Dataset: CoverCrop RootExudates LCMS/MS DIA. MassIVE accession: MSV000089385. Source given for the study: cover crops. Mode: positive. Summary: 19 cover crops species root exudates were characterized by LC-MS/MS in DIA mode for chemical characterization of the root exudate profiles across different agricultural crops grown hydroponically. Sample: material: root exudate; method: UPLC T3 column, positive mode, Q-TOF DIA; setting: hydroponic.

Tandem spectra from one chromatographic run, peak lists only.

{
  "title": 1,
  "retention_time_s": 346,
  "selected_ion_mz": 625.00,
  "masses": [138.092, 149.024, 166.050, 207.065, 229.048, 277.141, 278.171, 279.206, 315.178, 435.126, 463.287, 504.318, 593.190, 618.455],
  "heights": [565, 984, 676, 484, 672, 509, 382, 738, 999, 514, 984, 838, 470, 400]
}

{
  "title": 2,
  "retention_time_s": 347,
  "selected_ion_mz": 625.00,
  "masses": [112.113, 149.024, 166.050, 207.066, 229.048, 277.141, 279.207, 285.158, 288.145, 315.178, 435.126, 463.288, 504.317, 593.190],
  "heights": [318, 690, 274, 481, 687, 403, 505, 276, 300, 999, 554, 887, 633, 335]
}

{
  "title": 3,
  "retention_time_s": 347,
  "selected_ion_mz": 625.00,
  "masses": [112.112, 149.024, 207.065, 229.048, 277.141, 279.207, 285.158, 288.145, 315.178, 435.127, 463.288, 477.264, 504.317, 573.137],
  "heights": [284, 489, 402, 600, 239, 322, 472, 227, 999, 496, 859, 204, 467, 319]
}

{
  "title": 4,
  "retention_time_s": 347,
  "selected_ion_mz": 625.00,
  "masses": [112.113, 149.024, 181.098, 207.066, 221.128, 229.048, 285.158, 288.145, 303.207, 315.178, 435.127, 463.288, 504.318, 573.137],
  "heights": [302, 430, 256, 394, 365, 530, 707, 224, 556, 999, 391, 903, 319, 393]
}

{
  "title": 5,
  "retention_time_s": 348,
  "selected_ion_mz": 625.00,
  "masses": [112.113, 125.035, 149.024, 181.097, 207.066, 221.129, 229.048, 285.158, 303.207, 304.211, 315.179, 463.289, 513.138, 573.138],
  "heights": [274, 229, 319, 225, 235, 642, 242, 600, 999, 217, 640, 669, 275, 251]
}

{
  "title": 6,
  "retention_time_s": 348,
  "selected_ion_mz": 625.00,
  "masses": [112.112, 121.039, 125.035, 139.050, 149.024, 221.129, 222.130, 285.158, 303.207, 304.211, 315.178, 463.288, 513.137, 604.333],
  "heights": [143, 138, 275, 187, 202, 602, 157, 302, 999, 217, 299, 344, 224, 149]
}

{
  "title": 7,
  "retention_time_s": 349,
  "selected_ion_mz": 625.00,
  "masses": [121.039, 125.035, 139.051, 149.024, 221.129, 222.129, 224.140, 285.157, 303.207, 304.210, 315.178, 463.287, 513.137, 604.334],
  "heights": [123, 263, 189, 148, 577, 176, 123, 119, 999, 200, 160, 213, 207, 175]
}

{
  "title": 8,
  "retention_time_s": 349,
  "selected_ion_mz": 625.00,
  "masses": [125.035, 139.050, 149.024, 221.129, 222.130, 224.140, 303.207, 304.211, 442.246, 463.288, 504.317, 513.137, 604.335, 604.837],
  "heights": [237, 174, 144, 565, 190, 119, 999, 205, 121, 185, 144, 236, 221, 120]
}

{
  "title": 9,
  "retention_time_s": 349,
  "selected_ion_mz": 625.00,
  "masses": [112.112, 125.035, 139.051, 149.024, 221.129, 222.129, 303.207, 304.211, 418.296, 442.246, 463.288, 504.317, 513.137, 604.334],
  "heights": [153, 220, 174, 166, 557, 210, 999, 191, 142, 159, 199, 272, 370, 259]
}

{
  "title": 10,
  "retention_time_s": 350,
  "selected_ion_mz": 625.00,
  "masses": [112.112, 149.023, 221.129, 222.129, 244.207, 303.207, 304.211, 365.121, 442.245, 463.288, 504.317, 507.314, 513.137, 604.335],
  "heights": [233, 232, 568, 247, 242, 999, 200, 200, 191, 265, 441, 219, 645, 266]
}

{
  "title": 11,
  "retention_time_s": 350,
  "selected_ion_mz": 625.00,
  "masses": [112.113, 149.024, 207.066, 221.129, 229.048, 244.207, 246.243, 303.207, 365.122, 435.127, 463.287, 504.317, 507.313, 513.137],
  "heights": [389, 395, 327, 517, 411, 549, 373, 962, 314, 343, 393, 549, 373, 999]
}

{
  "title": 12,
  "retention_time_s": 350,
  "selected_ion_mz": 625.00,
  "masses": [112.112, 149.024, 207.066, 221.129, 229.048, 244.206, 246.244, 303.207, 432.312, 435.127, 463.288, 504.317, 507.314, 513.137],
  "heights": [474, 569, 476, 388, 795, 746, 845, 662, 603, 597, 530, 435, 619, 999]
}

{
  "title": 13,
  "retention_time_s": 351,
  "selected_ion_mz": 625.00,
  "masses": [112.112, 149.023, 207.066, 221.075, 229.048, 244.206, 246.243, 303.207, 432.311, 435.127, 463.287, 507.314, 513.138, 519.278],
  "heights": [430, 655, 593, 522, 925, 634, 999, 345, 848, 700, 522, 712, 688, 328]
}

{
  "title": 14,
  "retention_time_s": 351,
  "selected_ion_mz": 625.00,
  "masses": [98.985, 112.112, 149.024, 177.048, 207.066, 221.075, 229.048, 244.206, 246.243, 432.311, 435.127, 463.287, 464.262, 507.314],
  "heights": [396, 437, 788, 486, 665, 840, 931, 424, 893, 999, 671, 533, 435, 862]
}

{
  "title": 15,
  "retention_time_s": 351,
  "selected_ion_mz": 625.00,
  "masses": [98.985, 112.112, 149.024, 177.049, 207.066, 221.075, 229.048, 246.243, 363.141, 432.311, 434.326, 435.127, 463.286, 507.313],
  "heights": [484, 408, 795, 561, 639, 999, 705, 557, 542, 844, 395, 510, 427, 860]
}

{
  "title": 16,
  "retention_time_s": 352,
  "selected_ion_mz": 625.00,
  "masses": [98.985, 112.112, 149.024, 177.048, 207.066, 221.075, 229.048, 265.107, 363.141, 432.311, 463.288, 464.261, 507.314, 519.279],
  "heights": [524, 397, 999, 519, 617, 971, 530, 358, 747, 587, 369, 345, 971, 412]
}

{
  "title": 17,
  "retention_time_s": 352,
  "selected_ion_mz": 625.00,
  "masses": [98.984, 112.113, 149.024, 177.048, 207.066, 221.075, 229.048, 265.107, 363.142, 432.310, 463.288, 504.316, 507.314, 519.278],
  "heights": [425, 411, 999, 370, 609, 655, 407, 360, 887, 303, 357, 378, 988, 538]
}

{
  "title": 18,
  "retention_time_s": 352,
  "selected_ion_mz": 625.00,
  "masses": [98.985, 112.112, 149.024, 207.066, 221.075, 229.048, 265.107, 363.142, 403.102, 463.287, 479.154, 504.317, 507.315, 519.278],
  "heights": [244, 334, 999, 532, 338, 270, 294, 914, 260, 275, 265, 473, 869, 487]
}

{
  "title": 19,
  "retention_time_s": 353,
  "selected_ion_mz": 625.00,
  "masses": [112.112, 121.030, 149.024, 207.066, 229.048, 265.107, 363.142, 403.100, 412.306, 463.289, 479.154, 504.317, 507.314, 519.278],
  "heights": [306, 229, 999, 566, 272, 273, 906, 312, 217, 252, 231, 375, 784, 484]
}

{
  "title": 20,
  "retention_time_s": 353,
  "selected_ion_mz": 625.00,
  "masses": [112.112, 121.029, 149.024, 207.066, 229.048, 265.107, 359.205, 363.142, 403.101, 463.288, 479.154, 504.318, 507.314, 519.278],
  "heights": [315, 201, 999, 586, 297, 239, 211, 900, 394, 232, 199, 243, 783, 428]
}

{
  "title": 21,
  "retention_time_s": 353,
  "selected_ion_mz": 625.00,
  "masses": [112.113, 149.024, 207.066, 229.048, 240.175, 265.107, 359.204, 363.142, 403.100, 463.288, 464.260, 501.277, 507.314, 519.278],
  "heights": [338, 999, 654, 333, 218, 229, 243, 863, 471, 240, 345, 316, 845, 404]
}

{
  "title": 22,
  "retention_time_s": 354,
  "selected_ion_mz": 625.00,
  "masses": [112.112, 149.024, 207.066, 229.048, 265.107, 347.269, 359.203, 363.142, 389.251, 403.101, 464.260, 501.276, 507.314, 519.278],
  "heights": [384, 999, 722, 424, 251, 282, 296, 609, 257, 562, 631, 320, 938, 327]
}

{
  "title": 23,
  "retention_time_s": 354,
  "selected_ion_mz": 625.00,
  "masses": [112.112, 149.024, 207.066, 229.048, 347.269, 359.203, 363.142, 389.251, 397.127, 403.100, 464.259, 464.760, 501.278, 507.314],
  "heights": [355, 999, 783, 545, 354, 323, 334, 266, 281, 729, 823, 332, 268, 906]
}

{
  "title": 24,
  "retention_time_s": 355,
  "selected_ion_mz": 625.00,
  "masses": [112.112, 149.024, 207.066, 229.048, 347.269, 359.203, 389.250, 397.127, 403.100, 406.303, 464.259, 464.760, 507.314, 563.303],
  "heights": [299, 999, 715, 614, 267, 284, 261, 298, 789, 261, 629, 250, 700, 215]
}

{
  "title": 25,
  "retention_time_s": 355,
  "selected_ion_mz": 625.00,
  "masses": [112.112, 149.024, 207.066, 229.047, 347.270, 359.203, 389.251, 397.126, 403.100, 406.304, 464.259, 507.314, 557.163, 623.201],
  "heights": [249, 999, 717, 585, 215, 247, 230, 296, 839, 251, 370, 538, 541, 187]
}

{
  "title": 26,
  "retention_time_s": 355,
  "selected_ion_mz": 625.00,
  "masses": [112.112, 149.024, 207.066, 229.048, 317.184, 359.203, 389.251, 397.127, 403.101, 464.259, 507.314, 557.164, 558.167, 623.201],
  "heights": [199, 949, 639, 561, 387, 215, 206, 212, 810, 217, 414, 999, 269, 199]
}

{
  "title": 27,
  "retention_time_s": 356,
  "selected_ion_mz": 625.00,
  "masses": [112.112, 144.102, 149.024, 207.066, 229.048, 317.184, 359.204, 363.143, 389.251, 403.100, 507.313, 557.163, 558.166, 623.200],
  "heights": [134, 150, 579, 391, 314, 504, 124, 146, 157, 457, 244, 999, 259, 140]
}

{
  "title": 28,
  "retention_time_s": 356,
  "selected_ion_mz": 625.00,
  "masses": [144.102, 149.024, 207.066, 229.048, 317.184, 318.187, 347.269, 363.143, 389.250, 403.100, 451.184, 507.313, 557.163, 558.166],
  "heights": [109, 362, 247, 171, 590, 102, 113, 124, 132, 247, 137, 170, 999, 267]
}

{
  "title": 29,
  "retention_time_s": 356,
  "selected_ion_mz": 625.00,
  "masses": [149.024, 207.066, 229.048, 317.184, 318.187, 347.269, 363.142, 389.251, 403.101, 451.185, 507.314, 551.340, 557.163, 558.166],
  "heights": [220, 144, 92, 499, 91, 104, 90, 108, 127, 160, 122, 70, 999, 262]
}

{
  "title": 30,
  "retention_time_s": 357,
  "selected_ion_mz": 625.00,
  "masses": [149.024, 207.066, 317.184, 318.187, 347.270, 363.142, 389.251, 403.101, 451.184, 507.313, 521.200, 551.340, 557.163, 558.166],
  "heights": [148, 99, 338, 59, 86, 67, 92, 75, 143, 83, 59, 57, 999, 261]
}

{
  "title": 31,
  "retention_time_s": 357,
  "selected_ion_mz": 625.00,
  "masses": [149.024, 207.066, 317.184, 347.269, 363.142, 389.251, 403.100, 451.184, 507.313, 521.200, 551.339, 557.163, 558.166, 559.169],
  "heights": [130, 83, 210, 67, 53, 106, 77, 115, 68, 92, 60, 999, 267, 55]
}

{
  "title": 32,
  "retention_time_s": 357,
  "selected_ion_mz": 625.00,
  "masses": [149.024, 207.066, 229.048, 317.184, 363.142, 389.251, 403.100, 451.184, 507.313, 513.137, 521.200, 551.340, 557.163, 558.166],
  "heights": [171, 108, 79, 135, 60, 154, 115, 88, 76, 73, 136, 80, 999, 255]
}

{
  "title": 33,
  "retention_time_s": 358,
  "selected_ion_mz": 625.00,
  "masses": [84.960, 112.113, 149.024, 207.066, 229.048, 317.185, 389.252, 403.102, 507.316, 513.140, 521.201, 551.342, 557.165, 558.169],
  "heights": [168, 149, 341, 236, 180, 95, 308, 276, 118, 197, 161, 135, 999, 263]
}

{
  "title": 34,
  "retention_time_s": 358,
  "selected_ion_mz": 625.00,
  "masses": [112.112, 149.024, 207.066, 229.048, 389.251, 403.100, 507.314, 513.137, 521.199, 523.291, 551.339, 557.163, 558.166, 563.303],
  "heights": [181, 599, 429, 362, 572, 547, 217, 545, 190, 136, 290, 999, 245, 135]
}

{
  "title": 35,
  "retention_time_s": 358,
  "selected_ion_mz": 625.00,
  "masses": [112.112, 149.024, 207.066, 229.047, 356.260, 389.251, 403.100, 412.305, 486.271, 507.314, 513.137, 551.339, 557.163, 563.303],
  "heights": [275, 867, 633, 561, 279, 929, 817, 243, 278, 284, 999, 469, 608, 254]
}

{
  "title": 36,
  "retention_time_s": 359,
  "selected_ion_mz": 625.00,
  "masses": [112.112, 149.024, 207.066, 229.047, 356.259, 366.225, 389.251, 403.101, 412.305, 486.271, 507.314, 513.137, 551.340, 563.303],
  "heights": [225, 616, 486, 391, 277, 292, 999, 565, 290, 336, 241, 777, 414, 235]
}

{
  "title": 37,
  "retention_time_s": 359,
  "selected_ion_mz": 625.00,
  "masses": [112.112, 149.024, 207.066, 229.048, 261.233, 356.259, 366.226, 389.251, 390.255, 403.101, 412.306, 486.272, 513.137, 551.341],
  "heights": [174, 352, 286, 190, 179, 176, 274, 999, 202, 266, 275, 317, 367, 315]
}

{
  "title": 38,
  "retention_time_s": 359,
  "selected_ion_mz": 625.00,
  "masses": [112.112, 149.024, 207.066, 261.233, 366.226, 389.251, 390.255, 403.101, 412.306, 486.272, 507.314, 513.137, 551.341, 563.305],
  "heights": [130, 216, 172, 149, 194, 999, 199, 114, 234, 235, 100, 137, 248, 129]
}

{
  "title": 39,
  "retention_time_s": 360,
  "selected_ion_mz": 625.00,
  "masses": [112.112, 149.024, 207.066, 212.202, 261.233, 366.224, 389.251, 390.254, 403.230, 412.305, 486.271, 507.313, 551.340, 563.304],
  "heights": [115, 180, 146, 94, 114, 107, 999, 189, 79, 189, 151, 84, 212, 136]
}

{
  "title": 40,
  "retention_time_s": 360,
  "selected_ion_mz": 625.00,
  "masses": [112.112, 144.102, 149.024, 207.067, 212.202, 389.251, 390.255, 403.229, 412.305, 486.271, 509.200, 519.278, 551.340, 563.303],
  "heights": [109, 79, 198, 140, 91, 999, 187, 83, 146, 81, 141, 77, 178, 161]
}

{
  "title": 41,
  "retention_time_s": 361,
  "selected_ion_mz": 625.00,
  "masses": [112.112, 144.102, 149.024, 207.066, 212.202, 389.251, 390.254, 403.231, 412.304, 441.211, 509.200, 519.278, 551.341, 563.304],
  "heights": [97, 100, 201, 137, 61, 999, 192, 89, 91, 87, 245, 63, 156, 185]
}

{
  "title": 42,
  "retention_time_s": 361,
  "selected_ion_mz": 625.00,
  "masses": [112.112, 144.102, 149.024, 207.066, 291.158, 389.251, 390.254, 403.230, 424.173, 441.210, 509.199, 510.202, 551.340, 563.303],
  "heights": [82, 71, 167, 114, 59, 999, 183, 76, 68, 85, 280, 60, 124, 149]
}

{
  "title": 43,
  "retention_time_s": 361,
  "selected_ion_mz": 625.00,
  "masses": [112.112, 149.024, 207.066, 291.158, 389.251, 390.255, 403.229, 424.173, 441.210, 509.200, 510.204, 551.340, 563.305, 601.190],
  "heights": [72, 144, 97, 75, 999, 190, 62, 148, 70, 202, 46, 98, 108, 71]
}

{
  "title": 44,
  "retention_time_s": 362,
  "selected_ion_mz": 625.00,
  "masses": [112.112, 149.023, 207.066, 234.113, 291.158, 389.251, 390.255, 424.174, 509.200, 543.185, 551.339, 563.304, 601.190, 602.193],
  "heights": [71, 127, 75, 75, 73, 999, 185, 260, 106, 84, 87, 73, 275, 81]
}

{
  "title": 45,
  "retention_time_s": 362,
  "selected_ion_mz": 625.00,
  "masses": [112.112, 149.023, 207.066, 234.113, 291.157, 389.251, 390.255, 424.173, 425.177, 471.184, 543.184, 551.339, 601.189, 602.192],
  "heights": [71, 111, 69, 111, 66, 999, 190, 362, 87, 81, 114, 86, 713, 205]
}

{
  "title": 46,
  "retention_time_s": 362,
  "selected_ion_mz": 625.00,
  "masses": [112.112, 149.024, 234.113, 389.251, 390.255, 424.173, 425.178, 465.201, 471.185, 543.184, 551.341, 601.190, 602.193, 603.196],
  "heights": [50, 78, 92, 765, 147, 303, 70, 44, 91, 82, 55, 999, 296, 72]
}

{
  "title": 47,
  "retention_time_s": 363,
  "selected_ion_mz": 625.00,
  "masses": [149.024, 234.114, 389.251, 390.255, 424.174, 425.178, 471.184, 543.184, 551.340, 601.189, 601.437, 602.193, 603.196, 617.163],
  "heights": [52, 51, 527, 103, 168, 39, 68, 44, 35, 999, 37, 297, 68, 35]
}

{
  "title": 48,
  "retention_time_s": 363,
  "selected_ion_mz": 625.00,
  "masses": [149.024, 389.251, 390.255, 424.174, 471.184, 543.184, 551.340, 601.189, 602.194, 603.195, 617.163],
  "heights": [52, 510, 95, 97, 50, 32, 30, 999, 252, 43, 43]
}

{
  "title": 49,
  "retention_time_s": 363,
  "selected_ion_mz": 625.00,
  "masses": [149.024, 389.251, 390.255, 424.174, 601.190, 602.194, 603.192, 617.163],
  "heights": [45, 394, 74, 35, 999, 275, 49, 43]
}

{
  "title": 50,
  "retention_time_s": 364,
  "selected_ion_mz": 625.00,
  "masses": [149.024, 389.252, 390.255, 601.189, 602.193, 603.193, 617.164],
  "heights": [37, 270, 50, 999, 250, 39, 36]
}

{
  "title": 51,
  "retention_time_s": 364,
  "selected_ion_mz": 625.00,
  "masses": [389.251, 390.254, 601.189, 602.193, 603.198],
  "heights": [212, 39, 999, 243, 61]
}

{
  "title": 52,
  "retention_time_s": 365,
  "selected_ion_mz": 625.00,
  "masses": [112.113, 149.024, 222.128, 225.055, 253.051, 283.061, 389.251, 390.255, 563.304, 595.366, 601.189, 602.193, 603.196, 617.165],
  "heights": [37, 56, 36, 49, 42, 83, 544, 108, 36, 43, 999, 291, 66, 36]
}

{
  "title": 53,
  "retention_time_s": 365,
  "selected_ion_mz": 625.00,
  "masses": [112.112, 149.024, 222.128, 225.055, 253.050, 283.061, 345.087, 389.251, 390.254, 551.340, 563.304, 595.366, 601.189, 602.193],
  "heights": [73, 77, 90, 97, 79, 166, 100, 999, 191, 73, 77, 92, 857, 243]
}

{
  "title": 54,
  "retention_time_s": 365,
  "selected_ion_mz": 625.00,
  "masses": [112.112, 149.024, 222.128, 225.056, 259.218, 283.061, 345.087, 389.251, 390.255, 403.230, 563.303, 595.366, 601.189, 602.193],
  "heights": [90, 79, 133, 84, 128, 144, 173, 999, 195, 82, 101, 112, 348, 98]
}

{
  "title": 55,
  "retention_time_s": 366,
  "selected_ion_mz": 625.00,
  "masses": [112.113, 222.128, 259.217, 283.061, 345.087, 389.251, 390.254, 403.230, 416.316, 441.210, 551.340, 563.305, 595.365, 601.190],
  "heights": [101, 177, 272, 99, 298, 999, 187, 100, 134, 151, 87, 111, 136, 146]
}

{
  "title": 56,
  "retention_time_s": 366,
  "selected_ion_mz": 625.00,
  "masses": [112.112, 177.139, 222.128, 259.218, 345.087, 374.241, 389.251, 390.255, 403.230, 416.316, 433.277, 441.210, 563.304, 595.367],
  "heights": [134, 190, 206, 590, 554, 130, 999, 182, 139, 382, 123, 376, 123, 190]
}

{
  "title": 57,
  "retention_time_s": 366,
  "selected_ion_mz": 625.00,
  "masses": [177.138, 222.128, 259.217, 273.157, 345.087, 346.091, 374.242, 389.251, 390.254, 416.316, 417.319, 433.276, 441.209, 595.366],
  "heights": [312, 205, 944, 228, 919, 196, 232, 999, 193, 963, 254, 225, 581, 248]
}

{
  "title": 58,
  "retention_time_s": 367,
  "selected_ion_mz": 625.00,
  "masses": [177.138, 259.217, 273.158, 345.087, 346.092, 374.242, 389.251, 416.315, 417.318, 433.277, 441.209, 595.366, 607.329, 619.440],
  "heights": [213, 703, 270, 656, 145, 173, 545, 999, 269, 175, 382, 165, 145, 186]
}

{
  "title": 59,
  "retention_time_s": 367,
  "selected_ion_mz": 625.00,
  "masses": [259.217, 273.158, 345.087, 374.241, 389.251, 416.316, 417.318, 433.277, 441.210, 453.210, 455.352, 595.366, 607.330, 619.439],
  "heights": [447, 301, 487, 155, 361, 999, 265, 169, 261, 158, 159, 149, 224, 173]
}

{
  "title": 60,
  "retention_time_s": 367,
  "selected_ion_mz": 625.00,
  "masses": [259.217, 273.158, 345.087, 389.250, 416.315, 417.318, 433.277, 441.209, 453.210, 455.352, 456.355, 473.362, 607.329, 619.438],
  "heights": [291, 297, 392, 319, 999, 263, 210, 226, 195, 658, 194, 253, 344, 186]
}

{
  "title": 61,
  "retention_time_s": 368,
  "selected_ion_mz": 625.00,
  "masses": [273.158, 345.087, 389.251, 416.315, 417.318, 433.278, 437.341, 441.210, 455.352, 456.355, 473.363, 474.366, 506.356, 607.330],
  "heights": [104, 128, 134, 396, 100, 124, 256, 114, 999, 304, 405, 125, 135, 188]
}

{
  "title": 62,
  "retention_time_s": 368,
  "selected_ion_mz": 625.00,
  "masses": [389.250, 416.315, 433.277, 437.341, 438.344, 455.352, 456.355, 473.362, 474.366, 498.230, 506.356, 607.329, 613.373, 619.426],
  "heights": [59, 115, 69, 243, 74, 999, 308, 425, 129, 52, 75, 75, 98, 58]
}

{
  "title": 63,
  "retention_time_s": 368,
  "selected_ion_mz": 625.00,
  "masses": [416.315, 433.278, 437.341, 438.345, 455.352, 456.355, 457.360, 473.363, 474.366, 498.230, 506.356, 607.330, 613.373, 619.423],
  "heights": [38, 51, 254, 81, 999, 311, 58, 442, 135, 48, 43, 43, 102, 46]
}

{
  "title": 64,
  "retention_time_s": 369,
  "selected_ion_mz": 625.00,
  "masses": [389.250, 433.278, 437.341, 438.344, 455.352, 456.355, 457.360, 473.362, 474.366, 498.229, 607.329, 613.373, 614.377, 619.423],
  "heights": [33, 56, 255, 75, 999, 314, 56, 441, 135, 47, 37, 102, 39, 49]
}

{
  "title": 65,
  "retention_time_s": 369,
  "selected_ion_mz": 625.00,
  "masses": [387.236, 389.250, 433.278, 437.341, 438.345, 455.352, 456.355, 457.360, 473.362, 474.366, 498.231, 607.330, 613.373, 619.424],
  "heights": [40, 42, 71, 248, 79, 999, 301, 56, 425, 130, 56, 50, 99, 51]
}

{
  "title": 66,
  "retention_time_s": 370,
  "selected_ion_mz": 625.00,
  "masses": [112.113, 387.235, 389.249, 433.277, 437.341, 438.344, 455.352, 456.355, 473.362, 474.365, 498.230, 607.328, 613.372, 619.429],
  "heights": [55, 67, 64, 116, 241, 73, 999, 300, 413, 122, 68, 81, 98, 73]
}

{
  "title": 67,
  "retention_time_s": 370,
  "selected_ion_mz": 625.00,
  "masses": [112.112, 356.258, 387.235, 389.250, 421.183, 433.277, 437.341, 455.352, 456.355, 473.362, 474.366, 607.329, 613.372, 619.433],
  "heights": [101, 99, 116, 115, 118, 228, 252, 999, 300, 405, 122, 155, 90, 120]
}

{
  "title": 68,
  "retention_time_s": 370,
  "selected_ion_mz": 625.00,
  "masses": [112.112, 349.199, 356.259, 387.234, 389.249, 421.184, 433.277, 437.341, 447.256, 455.351, 456.355, 473.363, 607.330, 619.438],
  "heights": [248, 256, 212, 254, 271, 274, 540, 244, 194, 999, 290, 414, 371, 220]
}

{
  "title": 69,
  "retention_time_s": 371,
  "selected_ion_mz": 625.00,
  "masses": [112.112, 149.023, 207.066, 349.200, 387.235, 389.249, 421.183, 433.277, 447.257, 455.352, 527.153, 595.366, 607.331, 619.437],
  "heights": [497, 315, 304, 503, 386, 474, 400, 999, 430, 696, 285, 290, 726, 290]
}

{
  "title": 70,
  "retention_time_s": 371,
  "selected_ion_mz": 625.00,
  "masses": [112.112, 149.023, 207.066, 265.107, 349.199, 387.234, 389.249, 421.184, 433.277, 447.256, 461.142, 527.153, 595.366, 607.328],
  "heights": [473, 372, 347, 353, 468, 353, 535, 326, 999, 413, 504, 345, 313, 684]
}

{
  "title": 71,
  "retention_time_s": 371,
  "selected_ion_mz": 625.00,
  "masses": [112.113, 149.023, 207.065, 265.107, 281.115, 329.136, 349.198, 387.233, 389.250, 433.277, 447.256, 461.142, 595.366, 607.330],
  "heights": [538, 419, 463, 668, 303, 853, 412, 306, 634, 999, 480, 905, 308, 705]
}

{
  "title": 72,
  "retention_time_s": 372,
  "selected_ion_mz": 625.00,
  "masses": [91.054, 112.112, 149.024, 207.066, 265.107, 281.115, 329.136, 349.198, 389.251, 433.277, 447.256, 461.142, 477.302, 607.329],
  "heights": [215, 304, 272, 348, 588, 269, 999, 197, 428, 603, 282, 783, 217, 322]
}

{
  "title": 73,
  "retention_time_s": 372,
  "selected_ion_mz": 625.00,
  "masses": [91.055, 112.113, 149.023, 207.066, 265.107, 281.115, 329.136, 330.140, 389.250, 433.277, 447.256, 461.142, 477.303, 607.331],
  "heights": [163, 161, 168, 240, 403, 184, 999, 164, 241, 336, 149, 588, 137, 141]
}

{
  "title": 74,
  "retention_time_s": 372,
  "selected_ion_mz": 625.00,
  "masses": [91.055, 128.062, 149.023, 207.066, 265.107, 281.116, 329.136, 330.140, 381.131, 389.251, 433.277, 447.256, 461.142, 477.303],
  "heights": [141, 110, 123, 188, 316, 122, 999, 171, 120, 164, 210, 131, 463, 122]
}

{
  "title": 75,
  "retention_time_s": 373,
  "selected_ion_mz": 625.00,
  "masses": [91.054, 149.024, 207.066, 265.108, 269.081, 329.136, 330.140, 381.131, 389.251, 421.184, 433.277, 447.257, 461.142, 477.303],
  "heights": [119, 115, 150, 260, 176, 999, 177, 147, 126, 115, 164, 115, 413, 133]
}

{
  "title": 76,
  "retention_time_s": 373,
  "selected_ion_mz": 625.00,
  "masses": [91.054, 207.065, 265.108, 269.081, 329.136, 330.139, 373.200, 381.131, 389.250, 421.183, 433.277, 447.256, 461.142, 477.302],
  "heights": [113, 128, 230, 534, 999, 179, 107, 136, 94, 116, 145, 102, 398, 143]
}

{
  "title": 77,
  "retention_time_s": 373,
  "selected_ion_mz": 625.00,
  "masses": [213.091, 226.063, 237.056, 253.050, 254.057, 265.108, 269.081, 270.085, 329.136, 330.140, 421.184, 433.277, 461.142, 477.304],
  "heights": [137, 102, 154, 143, 169, 150, 999, 172, 734, 125, 95, 104, 309, 125]
}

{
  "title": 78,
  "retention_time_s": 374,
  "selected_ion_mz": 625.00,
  "masses": [197.060, 213.092, 226.063, 237.056, 253.050, 254.057, 265.107, 269.081, 270.085, 329.136, 330.140, 433.277, 461.142, 477.303],
  "heights": [75, 137, 99, 156, 145, 177, 67, 999, 180, 340, 59, 58, 166, 77]
}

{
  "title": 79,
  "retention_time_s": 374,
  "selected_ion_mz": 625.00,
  "masses": [118.042, 197.060, 213.091, 226.063, 237.055, 253.050, 254.057, 265.108, 269.081, 270.085, 291.063, 329.136, 461.142, 477.302],
  "heights": [60, 80, 139, 111, 168, 154, 190, 47, 999, 186, 48, 184, 124, 61]
}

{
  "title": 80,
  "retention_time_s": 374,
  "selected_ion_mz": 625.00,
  "masses": [118.042, 197.060, 213.092, 226.063, 237.055, 253.050, 254.057, 265.107, 269.082, 270.085, 291.064, 329.136, 461.142, 477.303],
  "heights": [59, 82, 144, 108, 171, 157, 190, 45, 999, 194, 56, 103, 137, 62]
}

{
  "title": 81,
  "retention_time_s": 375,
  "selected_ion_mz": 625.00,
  "masses": [118.042, 197.060, 213.092, 226.063, 237.056, 253.050, 254.057, 265.108, 269.082, 270.085, 291.063, 329.136, 461.142, 477.303],
  "heights": [58, 78, 139, 105, 169, 150, 184, 71, 999, 186, 54, 51, 174, 71]
}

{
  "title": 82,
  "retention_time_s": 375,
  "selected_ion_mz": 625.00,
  "masses": [197.060, 207.065, 213.092, 226.063, 237.056, 253.050, 254.057, 265.108, 269.082, 270.085, 421.184, 461.142, 477.303, 607.330],
  "heights": [73, 66, 127, 91, 151, 137, 163, 118, 999, 172, 62, 256, 93, 69]
}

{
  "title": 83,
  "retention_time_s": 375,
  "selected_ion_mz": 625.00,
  "masses": [149.024, 207.066, 213.091, 237.056, 253.050, 254.058, 265.108, 269.081, 270.085, 421.184, 461.142, 462.147, 477.304, 607.330],
  "heights": [104, 141, 120, 146, 132, 167, 242, 999, 164, 112, 443, 100, 154, 133]
}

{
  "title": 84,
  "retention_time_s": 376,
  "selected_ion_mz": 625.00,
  "masses": [124.112, 149.023, 152.107, 207.066, 222.127, 265.108, 269.081, 292.189, 347.193, 421.184, 461.142, 462.145, 477.303, 607.329],
  "heights": [186, 203, 434, 284, 156, 503, 999, 268, 201, 220, 882, 178, 333, 255]
}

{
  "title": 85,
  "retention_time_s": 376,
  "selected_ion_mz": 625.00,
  "masses": [124.112, 149.023, 152.107, 207.065, 265.108, 269.082, 292.189, 347.194, 421.183, 455.189, 461.142, 477.303, 485.179, 571.180],
  "heights": [428, 255, 999, 346, 575, 531, 589, 379, 268, 321, 937, 422, 365, 239]
}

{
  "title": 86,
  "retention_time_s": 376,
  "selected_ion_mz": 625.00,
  "masses": [124.112, 149.023, 152.107, 207.065, 265.107, 269.081, 292.189, 347.193, 421.184, 455.189, 461.142, 477.303, 485.178, 571.178],
  "heights": [416, 168, 999, 216, 295, 160, 558, 371, 176, 317, 485, 302, 538, 290]
}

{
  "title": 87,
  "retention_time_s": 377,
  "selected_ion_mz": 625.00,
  "masses": [124.112, 149.024, 152.107, 207.065, 265.107, 292.188, 347.193, 421.183, 455.189, 461.142, 477.303, 485.178, 486.182, 571.178],
  "heights": [429, 185, 999, 200, 228, 565, 380, 168, 367, 389, 333, 954, 231, 480]
}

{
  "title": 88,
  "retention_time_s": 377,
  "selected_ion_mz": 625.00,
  "masses": [124.112, 149.024, 152.107, 207.066, 265.108, 292.189, 347.194, 421.184, 455.189, 461.142, 477.303, 485.178, 486.182, 571.179],
  "heights": [261, 154, 621, 163, 153, 359, 256, 150, 286, 256, 269, 999, 244, 521]
}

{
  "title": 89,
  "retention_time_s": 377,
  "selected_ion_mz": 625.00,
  "masses": [149.023, 152.107, 207.066, 261.110, 281.115, 292.189, 347.193, 353.229, 455.189, 461.142, 477.303, 485.178, 486.182, 571.179],
  "heights": [184, 358, 169, 168, 177, 219, 177, 179, 233, 222, 281, 999, 255, 580]
}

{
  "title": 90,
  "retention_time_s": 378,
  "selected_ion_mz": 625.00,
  "masses": [149.024, 152.107, 207.066, 261.110, 265.108, 281.115, 353.229, 432.311, 461.142, 477.303, 485.178, 486.182, 521.329, 571.179],
  "heights": [269, 231, 268, 300, 216, 201, 302, 529, 290, 398, 999, 228, 241, 665]
}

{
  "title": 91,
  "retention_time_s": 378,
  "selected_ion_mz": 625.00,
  "masses": [149.024, 207.066, 261.110, 265.107, 353.229, 361.285, 388.295, 432.311, 433.314, 461.142, 477.303, 485.179, 521.330, 571.179],
  "heights": [254, 234, 305, 202, 284, 260, 272, 999, 282, 240, 322, 477, 250, 389]
}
